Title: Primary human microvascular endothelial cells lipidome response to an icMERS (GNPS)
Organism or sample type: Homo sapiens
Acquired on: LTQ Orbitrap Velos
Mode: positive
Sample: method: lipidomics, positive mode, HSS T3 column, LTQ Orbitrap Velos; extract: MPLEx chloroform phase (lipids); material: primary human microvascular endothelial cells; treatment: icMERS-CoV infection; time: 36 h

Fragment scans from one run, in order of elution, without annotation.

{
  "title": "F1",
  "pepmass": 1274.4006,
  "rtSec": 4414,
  "peaks": [[637.7508, 100], [636.8286, 51], [638.6923, 49]]
}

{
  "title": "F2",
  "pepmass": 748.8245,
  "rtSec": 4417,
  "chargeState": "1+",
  "peaks": [[748.8318, 100], [731.8070, 43], [730.8571, 23], [356.3504, 11], [300.2988, 8], [426.4867, 5], [272.3423, 4], [713.7395, 3]]
}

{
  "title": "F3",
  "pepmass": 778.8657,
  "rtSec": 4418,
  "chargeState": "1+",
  "peaks": [[761.9240, 100], [761.1124, 34], [356.4367, 15], [760.1326, 7], [743.6646, 7]]
}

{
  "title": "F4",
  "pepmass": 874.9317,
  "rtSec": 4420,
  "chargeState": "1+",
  "peaks": [[840.0330, 100], [857.9976, 27], [857.0892, 19], [822.0047, 14], [839.1942, 6], [575.6080, 6], [601.6207, 4], [550.5895, 4]]
}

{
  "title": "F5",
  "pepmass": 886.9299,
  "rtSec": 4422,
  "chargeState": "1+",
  "peaks": [[869.0647, 100], [869.9863, 95], [830.9699, 28], [851.9989, 23], [620.7787, 11], [851.0886, 10], [602.7701, 9], [855.0460, 8], [827.0115, 6], [618.7968, 6], [562.7014, 6], [868.1651, 5], [590.7209, 5], [857.1084, 5]]
}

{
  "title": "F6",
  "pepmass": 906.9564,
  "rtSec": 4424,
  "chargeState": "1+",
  "peaks": [[605.6073, 100], [607.6184, 41], [889.0282, 25], [633.7023, 21], [579.6234, 14], [890.0115, 12], [606.6129, 9], [635.7735, 9], [577.6740, 8], [871.9955, 8], [842.0198, 7], [604.7244, 6], [551.5882, 6], [854.0522, 6]]
}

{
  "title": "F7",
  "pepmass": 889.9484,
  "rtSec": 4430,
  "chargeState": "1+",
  "peaks": [[873.0921, 100], [872.1036, 66], [855.0706, 55], [871.1437, 15], [590.7313, 13], [854.3511, 8], [622.8058, 6], [605.7888, 6], [837.0792, 5], [534.6368, 5], [858.0170, 5], [367.3817, 5], [507.7712, 5], [650.9205, 4]]
}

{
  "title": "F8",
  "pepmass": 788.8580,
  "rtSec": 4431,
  "peaks": [[771.8882, 100], [770.8951, 62], [690.8809, 25], [753.9588, 11], [184.0179, 9], [284.3234, 8], [769.8401, 7], [758.0536, 7], [760.0156, 7], [752.9754, 6], [758.9367, 5], [704.8681, 5], [368.4163, 5], [520.6547, 4]]
}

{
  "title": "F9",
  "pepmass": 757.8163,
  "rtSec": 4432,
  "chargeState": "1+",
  "peaks": [[739.8798, 100], [730.8955, 18], [519.6729, 16], [603.6734, 15], [728.9092, 15], [477.5746, 14], [687.8016, 13], [547.6274, 13], [631.8282, 12], [561.7491, 12], [505.5582, 11], [589.6666, 11], [432.4788, 10], [491.5453, 9]]
}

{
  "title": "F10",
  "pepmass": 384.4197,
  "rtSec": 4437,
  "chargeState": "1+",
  "peaks": [[384.4154, 100], [366.4082, 85], [367.4243, 17]]
}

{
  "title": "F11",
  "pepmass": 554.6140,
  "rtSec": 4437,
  "peaks": [[554.6155, 100], [297.3350, 18], [296.3313, 15], [357.3919, 14], [358.3955, 12], [535.6015, 11], [283.3192, 9], [356.3894, 5], [536.6024, 5], [282.3151, 5], [284.3228, 4], [298.3390, 3], [522.5889, 2], [353.4005, 2]]
}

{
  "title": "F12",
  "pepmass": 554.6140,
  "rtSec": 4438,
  "peaks": [[358.3987, 100], [535.6962, 6]]
}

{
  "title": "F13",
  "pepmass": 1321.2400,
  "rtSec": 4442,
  "peaks": [[694.7604, 100], [1303.4250, 100], [666.7575, 36], [709.7969, 34], [680.8393, 32], [737.7209, 28], [736.7092, 26], [708.7798, 23], [710.8028, 19], [1261.4679, 19], [1284.7935, 17], [1263.5619, 16], [1302.6106, 16], [692.7991, 15]]
}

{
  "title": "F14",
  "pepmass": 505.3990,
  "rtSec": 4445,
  "peaks": [[487.5059, 100], [488.4850, 60], [296.3444, 36], [268.3157, 34], [123.1506, 24], [496.7662, 18], [469.5055, 14], [445.4652, 14], [281.2376, 13], [403.3618, 11], [417.2342, 11], [486.4298, 11], [239.2069, 10], [347.3859, 10]]
}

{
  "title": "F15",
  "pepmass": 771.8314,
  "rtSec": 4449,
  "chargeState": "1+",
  "peaks": [[753.9024, 100], [744.9054, 48], [474.5572, 25], [519.5981, 21], [502.5643, 17], [715.7646, 14], [701.7958, 13], [503.5289, 13], [687.7988, 13], [673.8404, 12], [475.5428, 12], [645.7658, 11], [742.8887, 10], [547.5779, 10]]
}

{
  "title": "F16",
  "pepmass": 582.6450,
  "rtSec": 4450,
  "peaks": [[301.3761, 100], [302.3419, 48], [340.3967, 15], [563.7105, 12], [564.7081, 9], [494.6003, 9], [452.5468, 7]]
}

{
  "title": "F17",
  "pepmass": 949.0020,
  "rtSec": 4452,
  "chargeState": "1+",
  "peaks": [[677.6915, 100], [649.6360, 96], [675.6830, 85], [647.6460, 69], [577.5367, 28], [661.6574, 28], [563.5381, 28], [689.6776, 27], [663.6630, 25], [549.5016, 21], [931.1183, 20], [931.9778, 18], [703.6929, 15], [565.5427, 12]]
}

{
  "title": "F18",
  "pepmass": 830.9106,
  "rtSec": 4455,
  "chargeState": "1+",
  "peaks": [[812.9474, 100], [813.9576, 89], [732.8665, 42], [795.9444, 37], [774.7525, 15], [798.9368, 12], [794.9393, 11], [772.9509, 10], [746.8921, 10], [578.7076, 9], [574.7422, 8], [550.7545, 8], [546.7189, 7], [770.8052, 7]]
}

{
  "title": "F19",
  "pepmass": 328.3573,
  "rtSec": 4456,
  "peaks": [[310.3537, 100], [253.1439, 14], [251.0697, 6], [286.2447, 6], [268.3151, 5], [300.2954, 4]]
}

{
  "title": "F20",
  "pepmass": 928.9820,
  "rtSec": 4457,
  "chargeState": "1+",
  "peaks": [[911.9710, 100], [911.0405, 63], [893.9414, 18], [873.0687, 11], [910.1727, 10], [645.6804, 6], [672.6033, 6], [871.0225, 5], [892.8682, 5], [660.7591, 5], [869.0045, 5], [896.9350, 5], [629.5457, 5], [646.6232, 5]]
}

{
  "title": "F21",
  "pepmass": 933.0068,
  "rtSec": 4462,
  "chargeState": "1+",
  "peaks": [[916.0865, 100], [898.0530, 77], [915.1715, 44], [880.0204, 28], [633.6526, 12], [605.6288, 9], [914.1075, 7], [631.6851, 7], [577.6051, 6], [897.0935, 5], [659.5853, 4]]
}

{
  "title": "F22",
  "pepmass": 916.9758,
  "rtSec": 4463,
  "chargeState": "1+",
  "peaks": [[881.9365, 100], [899.9407, 23], [863.9597, 14], [899.0193, 9]]
}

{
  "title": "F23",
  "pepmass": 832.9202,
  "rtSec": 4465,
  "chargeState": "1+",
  "peaks": [[815.9031, 100], [814.9840, 71], [576.6569, 15], [520.5681, 11], [590.6887, 9], [814.2833, 7], [522.6224, 6], [577.6819, 5], [342.4049, 5], [797.9722, 5], [521.6249, 4], [591.6923, 4], [734.9501, 4]]
}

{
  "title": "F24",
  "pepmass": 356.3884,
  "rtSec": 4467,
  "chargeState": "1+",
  "peaks": [[338.4165, 100], [339.3975, 14]]
}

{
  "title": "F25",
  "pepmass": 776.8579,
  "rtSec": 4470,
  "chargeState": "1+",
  "peaks": [[759.9020, 100], [759.0804, 40], [300.3140, 25], [356.4133, 10], [272.2899, 9]]
}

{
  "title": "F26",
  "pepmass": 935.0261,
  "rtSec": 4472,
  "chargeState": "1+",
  "peaks": [[917.1104, 100], [918.0517, 12], [899.1921, 12], [900.0453, 12], [916.2479, 10], [879.9087, 5]]
}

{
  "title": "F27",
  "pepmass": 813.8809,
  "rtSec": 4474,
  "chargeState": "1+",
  "peaks": [[795.8918, 100], [786.9337, 26], [561.6273, 17], [715.7747, 13], [757.8784, 13], [673.7454, 12], [544.6295, 12], [603.7120, 12], [687.7421, 12], [659.7108, 11], [743.9684, 11], [645.7289, 11], [701.7678, 10], [519.6851, 10]]
}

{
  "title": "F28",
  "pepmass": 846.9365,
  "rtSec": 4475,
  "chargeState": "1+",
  "peaks": [[846.9384, 100], [590.6613, 8], [534.5988, 4], [828.9291, 4], [591.6650, 3], [829.9315, 2], [535.6017, 2], [594.6569, 1], [562.6308, 1], [830.9362, 1], [592.6683, 1]]
}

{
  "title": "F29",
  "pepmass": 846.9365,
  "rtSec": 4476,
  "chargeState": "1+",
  "peaks": [[829.0764, 100], [590.7822, 53], [534.7137, 26], [830.0736, 21], [591.7991, 7]]
}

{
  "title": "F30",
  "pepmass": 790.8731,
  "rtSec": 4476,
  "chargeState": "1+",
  "peaks": [[773.9200, 100], [773.0285, 40], [592.7458, 24], [605.5996, 12], [772.0580, 5], [534.7119, 5], [552.6866, 5]]
}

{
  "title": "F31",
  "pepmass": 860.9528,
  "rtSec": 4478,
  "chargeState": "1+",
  "peaks": [[843.8487, 100], [842.3568, 7], [650.8674, 4]]
}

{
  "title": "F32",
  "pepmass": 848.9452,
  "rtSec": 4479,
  "peaks": [[848.9432, 100], [846.9400, 4], [591.6649, 4], [829.9323, 3], [535.6014, 2], [830.9366, 2], [590.6614, 1], [592.6682, 1], [534.5992, 1]]
}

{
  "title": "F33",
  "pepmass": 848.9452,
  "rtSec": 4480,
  "peaks": [[830.3455, 100], [592.1077, 34], [591.1025, 18], [536.0961, 17], [534.9909, 7]]
}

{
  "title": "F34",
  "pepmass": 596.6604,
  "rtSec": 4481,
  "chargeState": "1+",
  "peaks": [[357.4330, 100], [358.4196, 74]]
}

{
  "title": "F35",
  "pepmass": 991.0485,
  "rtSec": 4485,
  "peaks": [[689.7415, 100], [717.8613, 79], [579.6212, 76], [973.2354, 75], [691.7729, 56], [974.2371, 29], [703.8311, 27], [591.5685, 22], [938.1718, 18], [956.2817, 16], [663.8052, 15], [592.7656, 13], [635.6580, 13], [605.7194, 13]]
}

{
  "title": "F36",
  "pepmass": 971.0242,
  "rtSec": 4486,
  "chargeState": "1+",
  "peaks": [[953.0647, 100], [954.1501, 20], [936.0082, 13], [914.9839, 12], [935.0823, 11], [939.1536, 9], [828.0380, 8], [913.0300, 8], [646.6787, 7], [702.8597, 6], [925.1234, 6], [911.9948, 6], [647.7514, 6], [911.0927, 5]]
}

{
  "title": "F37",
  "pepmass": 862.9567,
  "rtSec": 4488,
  "peaks": [[845.9624, 100], [845.1818, 34], [844.1893, 18], [591.6597, 16], [356.3811, 10], [589.5551, 6], [563.5655, 5], [372.4152, 4]]
}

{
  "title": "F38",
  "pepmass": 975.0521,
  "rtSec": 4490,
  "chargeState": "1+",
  "peaks": [[217.1224, 100], [957.0511, 40], [286.2162, 28], [218.1253, 18], [808.8707, 14], [555.5638, 13], [675.3649, 12], [171.1357, 12], [764.3157, 11], [849.9058, 11], [352.9173, 10], [366.7200, 10], [844.6094, 10], [787.9400, 9]]
}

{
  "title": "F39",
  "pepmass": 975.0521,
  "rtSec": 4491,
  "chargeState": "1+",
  "peaks": [[957.1491, 100], [958.0617, 54], [940.2607, 42], [922.1035, 16], [920.0947, 13], [939.0666, 8], [649.6176, 7], [933.0539, 7], [919.0607, 6], [647.7057, 6], [217.1630, 6], [899.2405, 6], [689.7893, 6], [650.8708, 6]]
}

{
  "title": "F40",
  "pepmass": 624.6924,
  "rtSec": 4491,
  "peaks": [[339.3817, 100], [340.3850, 52], [338.3786, 47], [301.3292, 24], [536.6043, 16], [300.3260, 16], [494.5574, 9], [302.3325, 8], [493.5526, 5], [452.5107, 5], [329.3599, 5]]
}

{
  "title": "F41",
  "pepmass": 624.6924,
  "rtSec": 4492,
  "peaks": [[301.3289, 100], [302.3027, 47], [339.3801, 16], [338.3786, 9], [535.6564, 5]]
}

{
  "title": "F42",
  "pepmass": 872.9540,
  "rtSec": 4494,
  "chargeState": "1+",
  "peaks": [[856.1237, 100], [855.0534, 79], [774.9724, 30], [838.1173, 27], [574.7147, 11], [841.0114, 8], [836.9873, 8], [817.0536, 7], [616.7318, 7], [830.9927, 6], [588.7309, 6], [604.8081, 6], [814.9927, 5], [789.0607, 5]]
}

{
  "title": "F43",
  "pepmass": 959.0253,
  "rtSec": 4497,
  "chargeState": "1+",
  "peaks": [[923.9839, 100], [942.0168, 29], [905.9816, 14], [941.0932, 10]]
}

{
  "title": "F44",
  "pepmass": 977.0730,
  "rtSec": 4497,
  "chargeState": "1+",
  "peaks": [[246.1876, 100], [959.0029, 88], [554.5795, 66], [121.1015, 66], [123.1166, 63], [697.1225, 60], [314.1107, 59], [648.2280, 56], [509.3636, 55], [134.1056, 54], [94.9940, 53], [483.7477, 53], [313.9982, 49], [247.9134, 48]]
}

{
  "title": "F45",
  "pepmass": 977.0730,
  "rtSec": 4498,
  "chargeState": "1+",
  "peaks": [[959.0928, 100], [942.0776, 10], [921.9873, 10], [960.0040, 9], [941.0347, 9], [705.7520, 8], [677.6317, 5]]
}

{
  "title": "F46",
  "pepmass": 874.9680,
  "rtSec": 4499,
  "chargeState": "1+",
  "peaks": [[858.0023, 100], [857.1694, 45], [575.5418, 15], [856.1316, 10], [839.9631, 9], [601.5214, 7], [603.6279, 7], [577.6076, 6], [842.9477, 6], [839.0174, 5], [590.7174, 4], [578.8547, 4], [579.7892, 4]]
}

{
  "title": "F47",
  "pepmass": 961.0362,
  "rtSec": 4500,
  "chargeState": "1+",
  "peaks": [[926.0630, 100], [944.0916, 57], [943.3688, 15], [908.0596, 14], [687.6998, 5]]
}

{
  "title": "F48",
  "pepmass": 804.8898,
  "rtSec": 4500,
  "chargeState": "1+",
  "peaks": [[804.8900, 100], [300.3262, 41], [296.3315, 10], [301.3296, 5], [282.3157, 4], [786.8795, 4], [272.2951, 3], [328.3575, 2], [787.8819, 2], [356.3891, 2]]
}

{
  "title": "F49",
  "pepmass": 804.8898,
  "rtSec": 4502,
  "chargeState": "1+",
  "peaks": [[787.0298, 100], [788.0033, 71], [301.3756, 23], [282.3386, 12], [356.4240, 10]]
}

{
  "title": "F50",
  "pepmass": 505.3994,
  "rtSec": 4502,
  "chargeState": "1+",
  "peaks": [[433.8315, 100], [121.9329, 87], [378.8801, 85], [308.7514, 85], [292.7155, 85], [465.8942, 82], [95.0858, 80], [211.8895, 75], [96.9196, 73], [158.2000, 70], [285.3417, 69], [147.9170, 67], [200.0416, 67]]
}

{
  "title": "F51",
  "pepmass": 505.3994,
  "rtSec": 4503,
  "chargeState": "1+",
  "peaks": [[488.4835, 100], [445.1149, 78], [393.3259, 65], [478.2794, 63], [489.6593, 61], [446.3825, 45], [123.1255, 43], [497.1958, 42], [415.1219, 40], [469.4893, 39], [435.5098, 35], [416.8922, 34], [447.3884, 34], [392.4413, 33]]
}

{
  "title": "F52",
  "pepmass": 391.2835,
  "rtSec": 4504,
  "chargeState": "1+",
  "peaks": [[148.9993, 100], [279.1225, 89], [113.1041, 30], [166.9730, 19], [261.0487, 16], [71.0336, 12]]
}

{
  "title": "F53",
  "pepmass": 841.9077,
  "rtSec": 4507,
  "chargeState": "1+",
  "peaks": [[823.9941, 100], [815.1165, 19], [589.7545, 14], [757.8867, 13], [603.7449, 12], [824.8512, 12], [561.6442, 11], [505.5395, 11], [687.8012, 11], [813.0303, 10], [729.8558, 10], [673.8414, 10], [559.6937, 9], [786.0397, 9]]
}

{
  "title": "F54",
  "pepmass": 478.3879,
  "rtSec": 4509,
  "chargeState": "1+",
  "peaks": [[460.4330, 100], [461.3501, 64], [168.1282, 19], [296.1176, 14], [418.3664, 12], [442.4618, 11], [293.2431, 8], [420.2780, 8], [443.2495, 8], [268.3267, 6], [433.3424, 6], [334.2747, 6], [446.2288, 6], [191.1984, 6]]
}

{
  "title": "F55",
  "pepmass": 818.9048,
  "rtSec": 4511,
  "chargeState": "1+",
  "peaks": [[801.9872, 100], [801.0631, 25], [356.3975, 8]]
}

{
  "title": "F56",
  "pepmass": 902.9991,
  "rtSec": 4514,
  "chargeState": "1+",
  "peaks": [[886.0347, 100], [885.3043, 52], [603.6439, 30], [884.0854, 12], [601.6666, 5], [868.0894, 4]]
}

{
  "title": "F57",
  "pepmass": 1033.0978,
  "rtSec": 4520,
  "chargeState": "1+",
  "peaks": [[1015.1805, 100], [999.8947, 54], [1016.1706, 46], [980.0820, 41], [968.2530, 35], [997.5307, 27], [950.2474, 25], [998.2975, 24], [731.8099, 23], [908.0096, 22], [984.0353, 16], [982.1115, 15], [962.1567, 13], [945.3868, 11]]
}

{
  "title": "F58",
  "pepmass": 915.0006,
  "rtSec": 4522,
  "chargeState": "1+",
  "peaks": [[898.0210, 100], [897.0699, 90], [880.0889, 43], [816.9392, 18], [857.0087, 14], [630.7732, 13], [896.1647, 9], [859.0392, 9], [873.1157, 8], [831.0372, 8], [879.0690, 7], [646.7653, 7], [631.7421, 7], [574.5493, 6]]
}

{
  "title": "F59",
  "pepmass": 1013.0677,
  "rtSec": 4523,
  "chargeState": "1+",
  "peaks": [[996.1501, 100], [997.1792, 29], [979.2888, 24], [978.2952, 17], [954.1115, 9], [958.1929, 7], [956.1838, 5], [744.8239, 5]]
}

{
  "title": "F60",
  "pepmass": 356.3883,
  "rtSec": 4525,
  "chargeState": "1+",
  "peaks": [[338.4344, 100], [339.4388, 17]]
}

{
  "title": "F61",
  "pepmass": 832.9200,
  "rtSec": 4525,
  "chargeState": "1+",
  "peaks": [[832.9289, 100], [184.0734, 70], [300.3259, 18], [356.3875, 14], [328.3599, 7], [814.9306, 7], [97.1014, 5], [198.1962, 5], [158.9819, 5], [684.8659, 4], [170.9858, 4], [193.0154, 4], [642.8313, 4], [215.0902, 3]]
}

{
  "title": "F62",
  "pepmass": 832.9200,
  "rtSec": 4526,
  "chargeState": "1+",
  "peaks": [[816.0211, 100], [814.9161, 42], [787.0693, 6]]
}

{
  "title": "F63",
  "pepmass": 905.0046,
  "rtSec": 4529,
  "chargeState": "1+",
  "peaks": [[887.9537, 100], [905.0127, 63], [886.9812, 27], [605.5445, 18], [603.5544, 7], [356.3651, 5], [885.9353, 5], [577.6492, 5], [633.7747, 5], [631.6832, 4]]
}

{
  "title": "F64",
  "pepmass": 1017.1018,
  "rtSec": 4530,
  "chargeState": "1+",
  "peaks": [[1000.1816, 100], [982.1773, 83], [999.1462, 80], [964.1616, 36], [717.9019, 9], [981.4459, 9], [983.2788, 8], [945.1553, 7], [942.2042, 7], [961.1748, 6], [730.0414, 5], [605.4916, 5], [691.8065, 4], [941.2288, 4]]
}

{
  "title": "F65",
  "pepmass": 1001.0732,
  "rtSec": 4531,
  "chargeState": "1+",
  "peaks": [[927.0422, 100], [983.0593, 59], [833.3688, 50], [123.1175, 41], [871.6606, 41], [321.7963, 40], [854.9844, 38], [476.5054, 37], [280.3524, 37], [500.7509, 37], [749.0251, 35], [140.0068, 33], [131.1679, 32], [109.8491, 32]]
}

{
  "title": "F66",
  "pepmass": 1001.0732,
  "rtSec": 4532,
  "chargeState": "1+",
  "peaks": [[966.1078, 100], [984.2307, 26], [983.1758, 24], [948.2243, 12], [927.1492, 7]]
}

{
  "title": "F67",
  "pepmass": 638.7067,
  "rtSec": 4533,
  "peaks": [[357.4259, 100], [358.4057, 58], [356.4271, 41], [620.7239, 10], [619.8088, 6]]
}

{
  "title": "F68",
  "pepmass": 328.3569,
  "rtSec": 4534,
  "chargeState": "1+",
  "peaks": [[253.0515, 100], [251.0278, 65], [268.0581, 62], [174.0906, 38], [270.2624, 36], [269.0461, 30], [254.1484, 30], [286.2437, 28], [99.0135, 27], [183.0819, 27], [283.1698, 26], [111.1008, 26], [117.0559, 26], [177.1002, 24]]
}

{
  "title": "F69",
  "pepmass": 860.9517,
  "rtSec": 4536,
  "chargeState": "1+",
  "peaks": [[843.9389, 100], [843.0059, 21], [815.0493, 6], [356.4213, 5]]
}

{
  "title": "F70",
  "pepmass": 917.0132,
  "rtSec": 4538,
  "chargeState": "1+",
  "peaks": [[900.0718, 100], [899.0771, 31], [882.0795, 10], [885.0568, 5]]
}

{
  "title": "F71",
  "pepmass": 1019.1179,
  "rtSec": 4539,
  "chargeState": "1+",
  "peaks": [[1001.2125, 100], [1002.2576, 13], [984.1379, 12], [983.1667, 9], [719.8706, 7], [717.7482, 7], [747.8979, 6], [605.6581, 5], [745.8948, 5]]
}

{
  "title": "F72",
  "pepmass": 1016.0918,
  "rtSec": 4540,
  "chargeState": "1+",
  "peaks": [[999.2113, 100], [998.1332, 91], [981.1552, 71], [980.3923, 24], [960.1963, 16], [688.8342, 12], [929.2296, 11], [974.2407, 11], [963.0433, 10], [982.0806, 10], [310.2234, 9], [903.1766, 9], [887.2118, 8], [733.6689, 8]]
}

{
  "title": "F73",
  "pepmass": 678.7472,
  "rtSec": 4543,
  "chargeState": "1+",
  "peaks": [[300.3593, 100], [272.3229, 64], [310.3691, 17], [661.7180, 8], [660.8629, 6], [548.7101, 6], [590.8391, 4]]
}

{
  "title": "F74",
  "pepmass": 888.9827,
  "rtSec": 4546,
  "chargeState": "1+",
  "peaks": [[871.9959, 100], [871.0844, 22], [300.2360, 9], [853.9552, 7], [854.9861, 5]]
}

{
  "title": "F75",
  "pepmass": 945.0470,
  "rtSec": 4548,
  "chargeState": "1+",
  "peaks": [[928.0724, 100], [927.1497, 36], [926.1402, 9], [910.0531, 9], [645.6337, 4]]
}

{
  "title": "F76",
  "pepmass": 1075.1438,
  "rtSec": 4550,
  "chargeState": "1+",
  "peaks": [[115.0751, 100], [109.1013, 34], [97.0645, 31], [554.6584, 20], [191.1806, 20], [664.4643, 18], [749.2178, 18], [297.3393, 17], [1066.9066, 16], [932.2107, 15], [121.1023, 15], [331.7243, 15], [330.3249, 15], [762.1505, 15]]
}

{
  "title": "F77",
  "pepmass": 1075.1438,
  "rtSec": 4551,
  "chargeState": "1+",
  "peaks": [[1057.2837, 100], [1058.1492, 63], [1028.0028, 48], [1010.1691, 38], [690.7840, 29], [689.6929, 27], [1022.2051, 21], [801.9753, 19], [1039.3889, 18], [775.8530, 17], [662.7515, 16], [1012.2718, 15], [968.2216, 13], [1060.0977, 13]]
}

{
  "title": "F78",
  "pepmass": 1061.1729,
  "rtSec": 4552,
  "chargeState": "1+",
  "peaks": [[1005.9070, 100], [753.4406, 95], [100.9882, 85], [757.2681, 80], [936.7852, 79], [559.6288, 78], [383.1823, 74], [116.0813, 74], [690.1115, 74], [95.0844, 73], [621.7350, 72], [335.8823, 66], [128.9398, 66], [225.8645, 65]]
}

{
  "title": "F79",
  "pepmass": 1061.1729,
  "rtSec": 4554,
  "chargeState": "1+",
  "peaks": [[1043.2253, 100], [1025.2139, 15], [1044.3181, 7], [1026.2194, 6]]
}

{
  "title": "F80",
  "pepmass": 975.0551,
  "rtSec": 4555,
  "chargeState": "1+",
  "peaks": [[958.0404, 100], [957.0659, 12], [940.0751, 8], [201.1712, 6], [912.0067, 4]]
}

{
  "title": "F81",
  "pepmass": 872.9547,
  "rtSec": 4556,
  "peaks": [[855.9771, 100], [855.1513, 91], [575.6921, 27], [842.8883, 25], [604.7079, 25], [845.1241, 23], [562.7065, 22], [837.9958, 20], [599.5908, 18], [561.6683, 17], [603.6749, 15], [844.0822, 13], [308.3834, 11], [548.6616, 10]]
}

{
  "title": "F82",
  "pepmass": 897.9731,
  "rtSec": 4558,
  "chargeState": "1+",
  "peaks": [[880.0420, 100], [871.1074, 27], [814.0312, 13], [645.7327, 12], [729.8693, 11], [757.9738, 11], [771.9578, 10], [828.0059, 10], [687.9451, 10], [880.9537, 9], [603.6865, 9], [799.8826, 9], [785.8914, 9], [575.6638, 9]]
}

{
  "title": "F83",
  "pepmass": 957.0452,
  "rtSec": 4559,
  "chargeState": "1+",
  "peaks": [[940.0707, 100], [939.1068, 69], [922.1005, 46], [859.0076, 13], [938.2777, 12], [901.0568, 11], [873.0308, 9], [899.1061, 9], [915.0528, 9], [921.2071, 9], [925.0313, 8], [830.9682, 6], [788.4725, 5], [620.8041, 5]]
}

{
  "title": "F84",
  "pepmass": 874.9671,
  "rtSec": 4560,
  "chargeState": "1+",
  "peaks": [[857.9861, 100], [856.9880, 37], [562.7379, 6], [601.6032, 6], [563.7457, 5], [575.6566, 5], [577.5956, 4]]
}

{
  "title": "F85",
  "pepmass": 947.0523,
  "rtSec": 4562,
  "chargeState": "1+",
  "peaks": [[929.8709, 100], [928.2863, 10], [356.4199, 6]]
}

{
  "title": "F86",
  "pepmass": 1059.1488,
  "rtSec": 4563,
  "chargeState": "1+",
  "peaks": [[217.1214, 100], [1041.1606, 56], [115.1094, 26], [332.3789, 25], [177.9948, 24], [890.2702, 23], [417.1508, 23], [535.7298, 23], [125.9987, 22], [180.9937, 22], [994.4913, 21], [994.6013, 20]]
}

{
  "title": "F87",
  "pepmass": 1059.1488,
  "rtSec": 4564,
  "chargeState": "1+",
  "peaks": [[1024.3348, 100], [1042.3322, 95], [1041.2959, 79], [1006.2969, 42], [1003.1517, 12], [1023.3665, 9], [734.9849, 8], [980.1603, 7], [996.0782, 6], [737.2341, 6], [983.2825, 6], [820.9488, 6], [1004.1454, 6], [677.7925, 6]]
}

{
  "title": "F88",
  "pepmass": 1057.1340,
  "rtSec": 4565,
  "peaks": [[1039.2437, 100], [1022.1932, 97], [1040.2216, 88], [1021.5750, 27], [1004.2880, 14], [760.7440, 14], [1023.2204, 14], [297.1792, 13], [1038.5975, 10], [788.7349, 9], [728.9601, 8], [1041.0293, 8], [997.7004, 8], [983.2317, 8]]
}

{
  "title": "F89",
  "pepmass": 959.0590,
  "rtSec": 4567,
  "peaks": [[942.0430, 100], [941.0709, 46], [924.0851, 20], [631.7141, 6], [923.1248, 6], [659.6899, 5], [940.1674, 5], [603.6045, 5]]
}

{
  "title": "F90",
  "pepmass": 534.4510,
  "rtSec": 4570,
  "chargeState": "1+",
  "peaks": [[516.4317, 100], [517.4676, 86], [476.2884, 31], [284.2695, 21], [518.4249, 21], [499.3973, 20], [506.5825, 17], [139.0813, 14], [317.2594, 13], [492.4968, 13], [505.3073, 12], [478.8921, 12], [420.4486, 11]]
}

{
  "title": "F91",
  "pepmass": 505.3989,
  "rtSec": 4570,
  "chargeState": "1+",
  "peaks": [[136.0286, 100], [151.1490, 95], [355.2485, 83], [449.3885, 74], [394.4328, 74], [209.1343, 71]]
}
